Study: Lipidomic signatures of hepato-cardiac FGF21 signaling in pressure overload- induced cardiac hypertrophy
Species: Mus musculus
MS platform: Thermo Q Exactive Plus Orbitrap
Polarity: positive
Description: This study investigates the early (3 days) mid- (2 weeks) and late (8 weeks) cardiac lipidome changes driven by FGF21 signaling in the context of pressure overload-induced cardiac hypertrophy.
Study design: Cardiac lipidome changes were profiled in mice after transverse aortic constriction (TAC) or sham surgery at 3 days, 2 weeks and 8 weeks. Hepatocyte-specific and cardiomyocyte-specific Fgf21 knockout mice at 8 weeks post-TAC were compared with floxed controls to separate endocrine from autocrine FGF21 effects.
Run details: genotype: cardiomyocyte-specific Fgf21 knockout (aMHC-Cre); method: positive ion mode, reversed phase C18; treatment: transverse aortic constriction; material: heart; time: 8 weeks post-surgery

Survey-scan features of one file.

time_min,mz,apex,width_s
0.22,152.0709,4.0e5,19
0.25,268.2383,3.4e5,15
0.31,245.1762,3.5e5,15
0.31,231.1606,3.1e5,19
0.34,283.2380,3.2e5,10
0.37,157.0973,3.8e5,9
0.47,265.2102,5.5e5,51
0.66,307.2492,4.9e5,213
0.66,212.1476,3.7e5,28
0.69,162.1122,5.4e5,24
0.69,816.7203,4.1e5,24
0.72,151.1120,3.9e5,31
0.72,267.2292,3.9e5,20
0.76,262.1995,4.6e5,27
0.79,249.2154,4.0e5,68
0.85,836.5955,7.4e5,21
0.85,197.1844,4.2e5,13
0.85,236.1397,3.7e5,17
0.85,178.0865,3.6e5,25
0.85,228.1345,3.4e5,11
0.88,180.1578,3.6e5,21
0.91,557.3990,6.9e5,11
0.94,178.1076,4.5e5,23
0.94,254.1499,4.2e5,31
0.97,245.1941,3.9e5,34
0.97,303.2543,3.8e5,23
1.00,162.1113,5.6e5,106
1.04,293.2447,3.9e5,15
1.04,317.2335,3.2e5,15
1.14,212.1476,4.1e5,11
1.14,170.1290,4.0e5,62
1.14,268.2382,3.8e5,13
1.16,283.2380,3.7e5,19
1.23,152.0709,4.4e5,48
1.26,160.0970,3.9e5,31
1.36,321.2537,3.4e5,23
1.36,202.1804,3.2e5,17
1.51,293.1859,3.8e5,57
1.51,275.1754,3.7e5,30
1.51,310.2239,3.5e5,15
1.51,242.1499,3.4e5,13
1.51,245.1761,3.1e5,19
1.54,236.1837,4.0e5,25
1.54,557.3993,4.0e5,13
1.57,228.1344,3.7e5,10
1.64,307.2128,3.7e5,26
1.64,178.1076,3.4e5,32
1.70,369.4285,4.0e5,19
1.70,268.2383,3.9e5,45
1.70,189.1025,3.7e5,21
1.73,304.2020,3.7e5,48
1.73,256.1656,3.2e5,24
1.76,231.1606,3.6e5,28
1.79,157.0973,3.7e5,57
1.79,280.2382,3.5e5,19
1.83,224.1869,4.1e5,48
1.86,236.1868,7.2e5,99
1.86,320.2808,3.5e5,15
1.89,197.1844,4.0e5,70
1.89,158.1370,3.8e5,11
1.92,267.2292,4.2e5,55
1.92,170.1371,3.7e5,41
1.92,188.1647,3.7e5,51
1.92,283.2380,3.6e5,34
1.92,171.1574,3.5e5,14
1.92,160.0970,3.4e5,13
1.96,180.1578,4.5e5,89
1.96,242.1500,4.3e5,32
1.96,307.2016,3.8e5,51
1.96,236.2121,3.7e5,51
1.96,216.1708,3.5e5,59
2.02,263.1947,3.9e5,49
2.02,259.1654,3.6e5,15
2.05,320.2809,3.2e5,30
2.11,331.2493,4.2e5,47
2.14,186.1279,3.7e5,19
2.17,228.1497,3.7e5,75
2.30,228.1344,4.1e5,20
2.30,268.2382,3.6e5,19
2.33,264.2150,3.7e5,19
2.33,267.2292,3.5e5,7
2.33,158.1370,3.4e5,27
2.36,243.1857,3.8e5,34
2.36,262.2027,3.4e5,22
2.39,162.1120,5.5e5,190
2.39,307.2015,3.6e5,13
2.42,163.1079,3.3e5,11
2.46,295.2604,3.8e5,42
2.46,321.2761,3.6e5,19
2.56,543.3837,4.2e5,19
2.56,193.0974,3.9e5,85
2.56,242.1499,3.8e5,11
2.58,152.0709,4.1e5,104
2.61,317.2336,4.3e5,87
2.61,340.3938,3.6e5,47
2.65,209.2014,3.7e5,21
2.65,170.1371,3.6e5,32
2.74,285.1809,5.2e5,128
2.74,283.2380,4.1e5,21
2.74,308.1969,3.9e5,29
2.74,221.2014,3.8e5,15
2.77,236.1867,8.8e5,101
2.77,271.1652,8.2e5,303
2.77,230.1864,7.4e5,79
2.77,216.1709,7.3e5,13
2.77,202.1188,6.6e5,140
2.77,293.2448,6.5e5,195
2.77,254.1499,6.5e5,106
2.77,159.1130,6.5e5,230
2.77,187.1079,6.3e5,131
2.77,267.2292,5.9e5,32
2.77,321.2537,5.9e5,160
2.77,181.1449,5.8e5,140
2.77,272.1970,5.8e5,23
2.77,265.2101,5.8e5,110
2.77,310.2240,5.4e5,12
2.77,275.1866,5.4e5,174
2.77,241.1659,5.2e5,153
2.77,211.1556,5.2e5,90
2.77,319.2493,4.9e5,123
2.77,265.1659,4.9e5,121
2.77,320.2446,4.9e5,132
2.77,245.1761,4.8e5,36
2.77,162.1028,4.8e5,94
2.77,228.1345,4.8e5,34
2.77,170.1290,4.8e5,57
2.77,262.1551,4.7e5,165
2.77,279.1816,4.7e5,162
2.77,163.1080,4.6e5,21
2.77,231.1606,4.3e5,17
2.77,224.1869,4.2e5,111
2.77,295.2605,3.9e5,10
2.77,186.1279,3.8e5,40
2.81,249.2154,4.2e5,68
2.81,272.2122,3.6e5,27
2.93,243.1857,4.1e5,15
2.93,157.0973,3.3e5,23
3.03,233.1287,4.0e5,94
3.03,238.1800,3.8e5,19
3.06,543.3836,4.3e5,26
3.12,557.3992,5.6e5,184
3.15,661.4937,4.0e5,25
3.18,880.6220,4.7e5,15
3.18,573.4411,4.2e5,15
3.18,310.2126,3.5e5,25
3.21,816.7203,8.4e5,188
3.21,285.3345,4.7e5,105
3.21,304.2020,4.3e5,55
3.21,259.1654,3.8e5,13
3.28,369.4285,7.2e5,173
3.28,279.2372,5.3e5,428
3.28,170.1371,4.2e5,30
3.31,170.1290,4.2e5,23
3.31,181.1449,4.1e5,24
3.37,193.1612,4.9e5,29
3.40,309.2172,6.1e5,275
3.40,702.6235,5.8e5,65
3.40,302.2227,5.1e5,309
3.40,836.5955,5.0e5,179
3.40,202.1803,4.7e5,72
3.40,157.0973,4.1e5,20
3.40,242.1499,4.0e5,15
3.40,319.2606,3.6e5,7
3.43,268.2382,5.1e5,62
3.43,187.1232,4.9e5,281
3.43,188.1647,3.9e5,30
3.43,159.1211,3.8e5,21
3.46,160.0970,4.1e5,17
3.49,170.1654,6.1e5,388
3.49,256.1909,4.9e5,94
3.49,256.1656,3.9e5,32
3.52,321.2762,4.7e5,144
3.52,254.1499,4.3e5,105
3.52,193.1531,3.8e5,17
3.52,193.0974,3.7e5,47
3.55,163.0868,5.1e5,30
3.55,317.2336,4.4e5,79
3.59,220.1528,5.6e5,303
3.59,275.1755,4.7e5,52
3.59,817.7236,4.2e5,28
3.59,180.1578,4.0e5,32
3.59,315.2543,3.7e5,19
3.62,180.1134,6.5e5,269
3.62,296.2332,5.8e5,332
3.62,290.1863,5.2e5,305
3.62,245.1942,4.9e5,192
3.62,285.1809,4.9e5,95
3.62,158.1370,3.7e5,19
3.65,243.1857,5.7e5,99
3.65,285.2366,5.5e5,227
3.65,340.3939,5.4e5,83
3.65,293.1972,5.4e5,233
3.65,223.1555,5.2e5,226
3.65,186.1279,4.8e5,32
3.65,252.1788,4.7e5,73
3.65,236.1397,4.3e5,186
3.65,151.1120,4.3e5,62
3.71,228.1498,4.6e5,61
3.74,170.1371,4.5e5,23
3.74,236.1949,4.2e5,19
